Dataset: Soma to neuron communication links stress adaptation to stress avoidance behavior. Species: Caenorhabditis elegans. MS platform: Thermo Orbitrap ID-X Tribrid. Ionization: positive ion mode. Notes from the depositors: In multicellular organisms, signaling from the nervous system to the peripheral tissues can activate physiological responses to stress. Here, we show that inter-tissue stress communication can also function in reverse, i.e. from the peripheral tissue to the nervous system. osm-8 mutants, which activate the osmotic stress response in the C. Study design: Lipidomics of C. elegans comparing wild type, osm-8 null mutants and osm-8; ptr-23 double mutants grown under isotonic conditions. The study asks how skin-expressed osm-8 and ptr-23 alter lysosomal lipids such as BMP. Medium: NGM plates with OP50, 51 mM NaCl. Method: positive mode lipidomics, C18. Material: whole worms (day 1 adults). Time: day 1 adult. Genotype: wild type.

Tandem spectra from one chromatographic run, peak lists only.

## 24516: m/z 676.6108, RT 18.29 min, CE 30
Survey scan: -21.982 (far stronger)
| m/z | rel. int. |
|---|---|
| 92.1068 | 1 |
| 184.0729 | 2 |
| 240.2357 | 2 |
| 676.6124 | 100 |

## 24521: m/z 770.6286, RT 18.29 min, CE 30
| m/z | rel. int. |
|---|---|
| 95.0857 | 71 |
| 113.0599 | 81 |
| 118.1227 | 81 |
| 184.0738 | 100 |
| 215.1355 | 37 |

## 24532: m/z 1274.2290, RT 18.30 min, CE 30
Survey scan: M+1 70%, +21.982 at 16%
| m/z | rel. int. |
|---|---|
| 238.2537 | 11 |
| 250.2523 | 100 |
| 268.2639 | 19 |
| 413.3452 | 5 |
| 604.5997 | 27 |
| 616.5951 | 8 |
| 634.6165 | 6 |

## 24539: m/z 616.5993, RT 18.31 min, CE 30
| m/z | rel. int. |
|---|---|
| 250.2528 | 100 |
| 251.2569 | 3 |
| 384.3848 | 1 |
| 616.6022 | 16 |

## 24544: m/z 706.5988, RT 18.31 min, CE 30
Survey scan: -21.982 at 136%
| m/z | rel. int. |
|---|---|
| 95.0849 | 100 |
| 110.1039 | 77 |
| 122.9289 | 72 |
| 142.0585 | 60 |
| 176.9168 | 77 |
| 481.1666 | 75 |

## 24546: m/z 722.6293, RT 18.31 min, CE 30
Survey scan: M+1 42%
| m/z | rel. int. |
|---|---|
| 102.1280 | 100 |
| 262.2980 | 85 |
| 476.0374 | 86 |
| 564.6984 | 79 |

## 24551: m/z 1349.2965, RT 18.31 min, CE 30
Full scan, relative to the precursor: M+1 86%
| m/z | rel. int. |
|---|---|
| 166.3270 | 64 |
| 180.2565 | 73 |
| 226.3269 | 70 |
| 250.2510 | 100 |
| 302.0833 | 72 |
| 546.9519 | 70 |

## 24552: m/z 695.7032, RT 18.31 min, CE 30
| m/z | rel. int. |
|---|---|
| 74.0963 | 100 |
| 395.3167 | 80 |
| 396.3176 | 56 |
| 397.3288 | 33 |
| 410.3332 | 38 |
| 424.3478 | 42 |
| 428.9856 | 38 |
| 444.6671 | 35 |

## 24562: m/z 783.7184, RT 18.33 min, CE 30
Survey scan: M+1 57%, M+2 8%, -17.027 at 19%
| m/z | rel. int. |
|---|---|
| 95.6872 | 35 |
| 106.5038 | 39 |
| 132.1383 | 37 |
| 184.0739 | 100 |
| 220.8557 | 42 |

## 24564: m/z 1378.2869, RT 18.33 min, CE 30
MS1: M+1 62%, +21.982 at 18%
| m/z | rel. int. |
|---|---|
| 250.2523 | 100 |
| 368.3526 | 59 |
| 467.0803 | 44 |
| 991.1912 | 46 |
| 1195.6162 | 52 |
| 1283.2363 | 50 |

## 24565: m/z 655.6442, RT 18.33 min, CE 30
| m/z | rel. int. |
|---|---|
| 81.0700 | 5 |
| 95.0855 | 7 |
| 97.1012 | 4 |
| 121.1012 | 4 |
| 135.1173 | 4 |
| 238.2530 | 11 |
| 239.2566 | 13 |
| 240.2597 | 9 |
| 250.2527 | 58 |
| 251.2566 | 56 |
| 252.2623 | 23 |
| 253.2646 | 8 |
| 268.2625 | 30 |
| 269.2663 | 27 |
| 286.2749 | 26 |
| 287.2779 | 19 |
| 304.2847 | 11 |
| 305.2884 | 8 |
| 312.3021 | 5 |
| 368.3884 | 7 |
| 369.3914 | 7 |
| 397.3334 | 11 |
| 607.6103 | 6 |
| 619.6168 | 27 |
| 637.6310 | 100 |
| 638.6414 | 8 |

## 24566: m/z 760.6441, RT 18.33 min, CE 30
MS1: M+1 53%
| m/z | rel. int. |
|---|---|
| 84.0852 | 49 |
| 88.1122 | 49 |
| 133.0859 | 100 |
| 184.0734 | 76 |
| 260.9834 | 48 |

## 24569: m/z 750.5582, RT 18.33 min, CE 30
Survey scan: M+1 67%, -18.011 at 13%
| m/z | rel. int. |
|---|---|
| 88.1119 | 100 |
| 150.0551 | 8 |
| 263.0398 | 4 |
| 327.2139 | 4 |
| 333.6616 | 3 |
| 448.3477 | 16 |
| 508.3821 | 4 |

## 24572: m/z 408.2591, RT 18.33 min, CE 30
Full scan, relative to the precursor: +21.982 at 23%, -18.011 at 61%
| m/z | rel. int. |
|---|---|
| 61.1732 | 79 |
| 98.7414 | 72 |
| 99.0238 | 81 |
| 99.0441 | 99 |
| 138.4698 | 100 |
| 218.0977 | 72 |

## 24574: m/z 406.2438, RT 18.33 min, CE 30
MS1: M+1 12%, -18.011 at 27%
| m/z | rel. int. |
|---|---|
| 58.1426 | 43 |
| 61.6497 | 39 |
| 79.2305 | 37 |
| 86.3240 | 38 |
| 88.1121 | 100 |
| 95.6543 | 43 |
| 103.4369 | 38 |
| 192.6477 | 37 |

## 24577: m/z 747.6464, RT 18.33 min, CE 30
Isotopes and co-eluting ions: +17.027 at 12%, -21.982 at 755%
| m/z | rel. int. |
|---|---|
| 83.0723 | 5 |
| 89.0592 | 2 |
| 687.6226 | 3 |
| 747.6463 | 100 |

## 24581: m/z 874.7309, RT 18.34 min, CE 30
| m/z | rel. int. |
|---|---|
| 115.6063 | 34 |
| 117.7154 | 31 |
| 184.0719 | 42 |
| 268.2650 | 44 |
| 694.6721 | 100 |

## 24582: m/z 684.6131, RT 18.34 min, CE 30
| m/z | rel. int. |
|---|---|
| 74.0715 | 5 |
| 83.0855 | 2 |
| 86.0598 | 2 |
| 90.0548 | 2 |
| 95.0854 | 3 |
| 97.1011 | 2 |
| 109.1010 | 2 |
| 121.1009 | 3 |
| 135.1166 | 2 |
| 238.2526 | 7 |
| 250.2525 | 33 |
| 251.2354 | 12 |
| 256.2627 | 3 |
| 264.2677 | 3 |
| 268.2631 | 77 |
| 269.2680 | 3 |
| 282.2787 | 8 |
| 286.2737 | 32 |
| 296.2948 | 5 |
| 300.2906 | 2 |
| 304.2856 | 4 |
| 398.3985 | 6 |
| 618.6167 | 3 |
| 630.6202 | 5 |
| 648.6278 | 26 |
| 649.6306 | 3 |
| 666.6388 | 100 |
| 667.6415 | 12 |

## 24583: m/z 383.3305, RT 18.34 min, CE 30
| m/z | rel. int. |
|---|---|
| 55.2369 | 15 |
| 56.1055 | 20 |
| 65.1006 | 18 |
| 65.6948 | 19 |
| 96.3626 | 19 |
| 97.8312 | 19 |
| 99.0435 | 19 |
| 109.4702 | 19 |
| 125.7721 | 18 |
| 323.8876 | 18 |
| 383.3318 | 100 |

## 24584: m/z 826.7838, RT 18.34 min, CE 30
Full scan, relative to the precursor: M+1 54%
| m/z | rel. int. |
|---|---|
| 102.1272 | 35 |
| 184.0733 | 20 |
| 238.2530 | 13 |
| 239.2576 | 13 |
| 250.2525 | 100 |
| 251.2566 | 82 |
| 252.2614 | 17 |
| 268.2644 | 10 |
| 634.6301 | 9 |
| 645.6224 | 10 |
| 646.6409 | 32 |
| 648.6570 | 10 |
| 687.8582 | 7 |
| 745.6398 | 12 |

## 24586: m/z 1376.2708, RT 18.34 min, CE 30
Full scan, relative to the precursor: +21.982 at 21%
| m/z | rel. int. |
|---|---|
| 148.2474 | 64 |
| 250.2536 | 100 |

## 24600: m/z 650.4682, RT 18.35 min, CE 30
| m/z | rel. int. |
|---|---|
| 88.1117 | 10 |
| 102.1279 | 12 |
| 113.0591 | 8 |
| 218.8799 | 8 |
| 233.1175 | 8 |
| 266.2469 | 27 |
| 350.1864 | 9 |
| 409.8926 | 8 |
| 415.7058 | 8 |
| 650.4706 | 100 |

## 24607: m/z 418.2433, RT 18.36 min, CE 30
| m/z | rel. int. |
|---|---|
| 59.8957 | 35 |
| 70.0564 | 30 |
| 88.1120 | 100 |
| 197.8837 | 29 |
| 203.1471 | 33 |
| 233.7917 | 34 |

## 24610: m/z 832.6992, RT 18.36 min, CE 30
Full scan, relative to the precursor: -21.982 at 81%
| m/z | rel. int. |
|---|---|
| 139.1124 | 2 |
| 184.0523 | 4 |
| 184.0731 | 100 |
| 185.0762 | 11 |
| 186.0784 | 5 |
| 288.9568 | 2 |
| 358.3836 | 2 |

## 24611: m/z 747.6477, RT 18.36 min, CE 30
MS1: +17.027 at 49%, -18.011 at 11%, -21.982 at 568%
| m/z | rel. int. |
|---|---|
| 88.1119 | 100 |
| 93.8873 | 9 |
| 100.1129 | 9 |
| 150.0556 | 11 |
| 400.2250 | 9 |

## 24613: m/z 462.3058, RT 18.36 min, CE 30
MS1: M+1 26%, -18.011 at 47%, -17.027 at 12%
| m/z | rel. int. |
|---|---|
| 88.1118 | 100 |
| 102.1277 | 46 |
| 137.0972 | 22 |
| 269.2225 | 23 |

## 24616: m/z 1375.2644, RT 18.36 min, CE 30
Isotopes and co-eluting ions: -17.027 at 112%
| m/z | rel. int. |
|---|---|
| 184.0739 | 100 |
| 312.2800 | 80 |
| 404.8644 | 79 |
| 833.1024 | 93 |

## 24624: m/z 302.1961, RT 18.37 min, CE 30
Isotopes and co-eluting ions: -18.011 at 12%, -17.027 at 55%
| m/z | rel. int. |
|---|---|
| 112.9556 | 89 |
| 184.6348 | 100 |
| 249.7159 | 93 |

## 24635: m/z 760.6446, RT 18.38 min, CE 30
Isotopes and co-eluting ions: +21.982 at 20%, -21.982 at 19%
| m/z | rel. int. |
|---|---|
| 147.8946 | 75 |
| 299.9448 | 100 |
| 394.6463 | 85 |
| 716.4116 | 93 |

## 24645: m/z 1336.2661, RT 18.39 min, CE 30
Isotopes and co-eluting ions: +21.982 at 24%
| m/z | rel. int. |
|---|---|
| 181.2104 | 82 |
| 197.3072 | 100 |
| 410.3356 | 82 |
| 1250.7657 | 88 |

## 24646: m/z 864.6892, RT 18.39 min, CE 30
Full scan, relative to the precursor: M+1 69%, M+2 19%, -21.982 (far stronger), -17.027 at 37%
| m/z | rel. int. |
|---|---|
| 96.0772 | 6 |
| 98.1283 | 1 |
| 146.1657 | 1 |
| 147.8661 | 1 |
| 184.0738 | 5 |
| 348.9216 | 1 |
| 493.6830 | 1 |
| 535.4709 | 1 |
| 813.6166 | 1 |
| 864.6881 | 100 |

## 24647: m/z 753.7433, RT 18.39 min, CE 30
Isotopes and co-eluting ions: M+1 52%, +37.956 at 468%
| m/z | rel. int. |
|---|---|
| 88.1120 | 48 |
| 102.1279 | 100 |
| 184.0740 | 71 |
| 450.9582 | 35 |
| 466.4374 | 41 |

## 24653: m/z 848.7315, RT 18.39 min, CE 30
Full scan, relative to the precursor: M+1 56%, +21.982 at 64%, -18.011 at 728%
| m/z | rel. int. |
|---|---|
| 95.0850 | 21 |
| 162.9769 | 14 |
| 171.0071 | 13 |
| 184.0731 | 100 |
| 430.9099 | 16 |
| 632.2797 | 14 |

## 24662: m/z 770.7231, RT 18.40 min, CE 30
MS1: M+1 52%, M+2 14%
| m/z | rel. int. |
|---|---|
| 85.0645 | 31 |
| 113.0599 | 54 |
| 117.0697 | 43 |
| 159.1012 | 50 |
| 173.0796 | 42 |
| 184.0735 | 59 |
| 204.7849 | 34 |
| 451.3782 | 100 |
| 626.0147 | 38 |

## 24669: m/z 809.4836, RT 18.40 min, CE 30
| m/z | rel. int. |
|---|---|
| 88.1122 | 8 |
| 95.0858 | 10 |
| 184.0737 | 19 |
| 501.1106 | 8 |
| 505.4193 | 9 |
| 549.4838 | 10 |
| 809.4794 | 100 |

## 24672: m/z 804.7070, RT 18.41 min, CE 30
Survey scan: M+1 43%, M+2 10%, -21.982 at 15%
| m/z | rel. int. |
|---|---|
| 102.1278 | 72 |
| 105.8703 | 23 |
| 142.0716 | 24 |
| 184.0733 | 100 |
| 235.0432 | 20 |
| 271.9590 | 24 |
| 537.0012 | 22 |
| 663.6189 | 81 |
| 762.7336 | 22 |

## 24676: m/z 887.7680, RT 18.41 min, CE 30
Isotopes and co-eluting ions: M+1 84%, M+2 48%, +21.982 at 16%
| m/z | rel. int. |
|---|---|
| 123.0094 | 27 |
| 250.2526 | 100 |
| 644.6263 | 34 |
| 745.3680 | 27 |

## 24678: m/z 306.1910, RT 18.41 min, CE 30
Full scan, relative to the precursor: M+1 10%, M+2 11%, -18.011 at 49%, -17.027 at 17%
| m/z | rel. int. |
|---|---|
| 113.0600 | 100 |
| 136.1608 | 68 |
| 280.7692 | 71 |

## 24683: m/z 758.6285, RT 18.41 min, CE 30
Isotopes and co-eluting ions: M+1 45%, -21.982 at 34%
| m/z | rel. int. |
|---|---|
| 81.0701 | 36 |
| 83.0858 | 27 |
| 93.0697 | 37 |
| 95.0854 | 100 |
| 117.0704 | 31 |
| 121.1013 | 45 |
| 123.1169 | 52 |
| 131.0854 | 27 |
| 161.1324 | 35 |
| 175.1479 | 27 |
| 184.0728 | 64 |
| 217.1077 | 27 |
| 401.2778 | 25 |
| 437.3597 | 67 |
| 439.3760 | 33 |
| 473.3671 | 56 |
| 490.8239 | 26 |
| 521.2996 | 27 |
| 611.5065 | 30 |
| 617.5543 | 31 |
| 639.5289 | 30 |

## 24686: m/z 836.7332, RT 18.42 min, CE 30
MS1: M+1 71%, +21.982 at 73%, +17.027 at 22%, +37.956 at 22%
| m/z | rel. int. |
|---|---|
| 95.0857 | 44 |
| 184.0736 | 100 |
| 521.4585 | 68 |
| 561.4829 | 51 |

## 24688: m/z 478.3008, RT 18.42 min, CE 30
| m/z | rel. int. |
|---|---|
| 59.0604 | 2 |
| 64.9873 | 2 |
| 88.1119 | 100 |
| 130.9899 | 2 |
| 145.1757 | 2 |
| 148.1775 | 2 |
| 248.1707 | 2 |
| 255.2579 | 3 |
| 325.7275 | 2 |
| 421.8773 | 2 |
| 461.0539 | 2 |

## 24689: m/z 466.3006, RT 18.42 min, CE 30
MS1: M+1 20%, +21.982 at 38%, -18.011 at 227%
| m/z | rel. int. |
|---|---|
| 85.9279 | 67 |
| 88.1120 | 100 |
| 145.8880 | 83 |
| 393.7870 | 88 |

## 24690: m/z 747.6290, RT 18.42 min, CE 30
| m/z | rel. int. |
|---|---|
| 83.0724 | 100 |
| 90.0869 | 71 |
| 212.1920 | 72 |
| 320.7856 | 84 |
| 427.2324 | 67 |
| 450.3702 | 89 |
| 531.4125 | 87 |
| 600.5045 | 97 |

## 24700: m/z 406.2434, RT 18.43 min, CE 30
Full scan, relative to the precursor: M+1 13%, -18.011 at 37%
| m/z | rel. int. |
|---|---|
| 88.1122 | 100 |
| 139.8946 | 32 |
| 190.1294 | 33 |
| 200.8647 | 33 |
| 232.8690 | 34 |
| 264.7179 | 32 |

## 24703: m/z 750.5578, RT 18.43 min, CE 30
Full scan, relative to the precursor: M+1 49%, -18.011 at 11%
| m/z | rel. int. |
|---|---|
| 88.1119 | 100 |
| 158.1522 | 4 |
| 283.6869 | 3 |
| 430.5129 | 3 |
| 512.5941 | 3 |
| 665.3201 | 3 |

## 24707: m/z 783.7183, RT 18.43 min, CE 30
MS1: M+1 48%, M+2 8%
| m/z | rel. int. |
|---|---|
| 184.0733 | 100 |
| 363.3157 | 48 |
| 374.3930 | 53 |
| 643.4808 | 47 |

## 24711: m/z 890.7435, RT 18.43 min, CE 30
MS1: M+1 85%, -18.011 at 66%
| m/z | rel. int. |
|---|---|
| 95.0860 | 36 |
| 184.0738 | 100 |
| 215.0538 | 32 |
| 293.2115 | 69 |
| 293.9585 | 32 |
| 325.2762 | 26 |
| 563.5018 | 29 |
| 778.9768 | 28 |

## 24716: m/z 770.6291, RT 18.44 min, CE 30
| m/z | rel. int. |
|---|---|
| 159.1015 | 50 |
| 184.0746 | 100 |
| 308.3685 | 47 |
| 322.0759 | 47 |
| 326.8048 | 54 |
| 352.3420 | 51 |
| 394.0344 | 49 |
| 451.3835 | 53 |
| 471.4198 | 65 |
| 497.2616 | 49 |

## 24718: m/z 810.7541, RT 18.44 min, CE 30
| m/z | rel. int. |
|---|---|
| 94.1421 | 25 |
| 98.1617 | 30 |
| 104.7106 | 31 |
| 111.3580 | 29 |
| 145.3642 | 27 |
| 179.1757 | 27 |
| 184.0737 | 100 |
| 584.8394 | 27 |

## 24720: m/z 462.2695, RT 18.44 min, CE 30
| m/z | rel. int. |
|---|---|
| 88.1119 | 100 |
| 102.1278 | 31 |
| 113.9240 | 22 |
| 149.5733 | 23 |
| 332.4945 | 23 |

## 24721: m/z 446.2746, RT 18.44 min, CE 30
| m/z | rel. int. |
|---|---|
| 88.1118 | 100 |
| 105.1878 | 13 |
| 132.9222 | 14 |
| 366.5720 | 13 |
